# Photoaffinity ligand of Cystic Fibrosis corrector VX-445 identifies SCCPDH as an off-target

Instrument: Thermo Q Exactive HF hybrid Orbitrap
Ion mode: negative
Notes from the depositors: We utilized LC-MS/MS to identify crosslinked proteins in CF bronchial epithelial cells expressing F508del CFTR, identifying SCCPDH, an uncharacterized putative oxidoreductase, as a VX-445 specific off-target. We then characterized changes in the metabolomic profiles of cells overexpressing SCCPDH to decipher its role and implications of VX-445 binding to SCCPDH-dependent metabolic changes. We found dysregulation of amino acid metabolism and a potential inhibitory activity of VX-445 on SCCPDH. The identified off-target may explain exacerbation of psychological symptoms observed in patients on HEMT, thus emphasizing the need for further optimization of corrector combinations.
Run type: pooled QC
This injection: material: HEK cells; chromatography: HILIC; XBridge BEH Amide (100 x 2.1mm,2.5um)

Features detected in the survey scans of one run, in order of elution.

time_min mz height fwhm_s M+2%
5.62 336.993 3.0e4 25 -
5.63 302.099 1.8e5 4 -
5.63 128.959 1.4e5 7 -
5.63 490.224 1.3e5 4 -
5.63 154.965 7.0e4 3 -
5.63 133.014 6.7e4 5 -
5.63 235.004 5.4e4 4 -
5.63 304.079 5.2e4 4 -
5.63 138.970 5.1e4 4 -
5.63 660.387 3.6e4 3 -
5.63 94.981 3.5e4 3 -
5.63 285.073 2.0e5 4 -
5.63 185.006 9.6e4 4 -
5.63 197.149 4.8e4 4 -
5.63 176.997 4.4e4 22 -
5.63 167.016 4.2e4 4 -
5.63 110.024 3.0e4 5 -
5.64 202.997 2.2e5 4 -
5.64 132.867 1.5e5 5 -
5.64 240.051 6.1e4 4 -
5.64 217.013 5.8e4 4 -
5.64 191.019 3.9e4 3 -
5.65 106.041 8.5e4 1 -
5.65 325.065 3.3e4 4 -
5.65 512.206 3.1e4 4 -
5.65 399.009 3.2e4 18 -
5.65 387.026 3.0e4 29 -
5.66 231.931 1.7e5 4 -
5.66 188.981 1.4e5 3 -
5.66 187.941 4.1e4 5 -
5.66 308.998 4.0e4 29 -
5.66 317.006 3.1e4 8 -
5.66 367.003 2.9e4 26 -
5.66 136.862 6.0e4 16 -
5.66 256.059 4.2e4 6 -
5.66 170.987 4.1e4 26 -
5.66 116.928 4.1e4 19 -
5.66 130.992 3.4e4 25 -
5.66 383.015 2.9e4 31 -
5.66 349.012 2.9e4 9 -
5.67 358.018 3.5e4 7 -
5.67 226.994 3.3e4 27 -
5.67 391.002 3.3e4 33 -
5.67 342.044 8.7e4 5 -
5.67 132.867 1.9e5 16 -
5.67 134.864 1.4e5 17 -
5.67 144.991 3.9e4 26 -
5.67 273.017 3.7e4 25 -
5.67 146.987 2.9e4 23 -
5.67 276.992 2.8e4 32 -
5.69 96.970 6.6e4 22 -
5.71 106.041 7.9e4 1 -
5.71 146.938 6.8e4 27 -
5.73 225.061 9.6e4 13 -
5.74 242.052 3.8e4 15 -
5.74 161.045 3.6e4 14 -
5.74 269.088 8.1e4 12 -
5.75 293.049 4.4e4 14 -
5.75 71.014 4.9e4 13 -
5.75 217.030 8.6e4 15 -
5.75 291.008 4.8e4 28 -
5.77 289.102 4.7e4 6 -
5.77 259.001 4.4e4 29 -
5.77 351.009 3.1e4 29 -
5.80 124.121 8.9e4 3 -
5.81 102.957 3.2e4 12 -
5.82 262.002 3.7e4 12 -
5.83 174.956 5.1e4 15 -
5.83 270.052 5.0e4 10 -
5.89 319.002 3.0e4 29 -
5.89 152.996 3.1e4 27 -
5.90 241.010 4.0e4 24 -
5.90 181.069 8.3e4 8 -
5.90 264.028 4.4e4 5 -
5.91 399.097 4.9e4 3 -
5.91 373.011 4.2e4 32 -
5.91 238.025 3.9e4 4 -
5.91 355.020 3.6e4 29 -
5.91 300.026 3.2e4 4 -
5.91 209.004 3.0e4 25 -
5.91 383.123 2.4e5 4 -
5.91 146.965 4.0e4 8 -
5.91 265.044 3.5e4 4 -
5.92 360.130 4.7e4 4 -
5.92 172.957 5.0e4 5 -
5.92 451.110 3.7e4 4 -
5.92 405.105 3.1e4 4 -
5.93 316.041 1.4e5 6 -
5.93 323.014 4.0e4 29 -
5.93 519.098 3.6e4 3 -
5.94 129.975 5.8e4 3 -
5.94 157.011 4.0e4 5 -
5.94 587.086 2.9e4 2 -
5.95 384.029 1.3e5 3 -
5.95 452.017 1.1e5 3 -
5.95 192.109 1.0e5 8 -
5.95 520.004 7.1e4 4 -
5.96 184.059 8.1e4 6 -
5.96 396.072 2.8e4 8 -
5.96 587.992 6.8e4 3 -
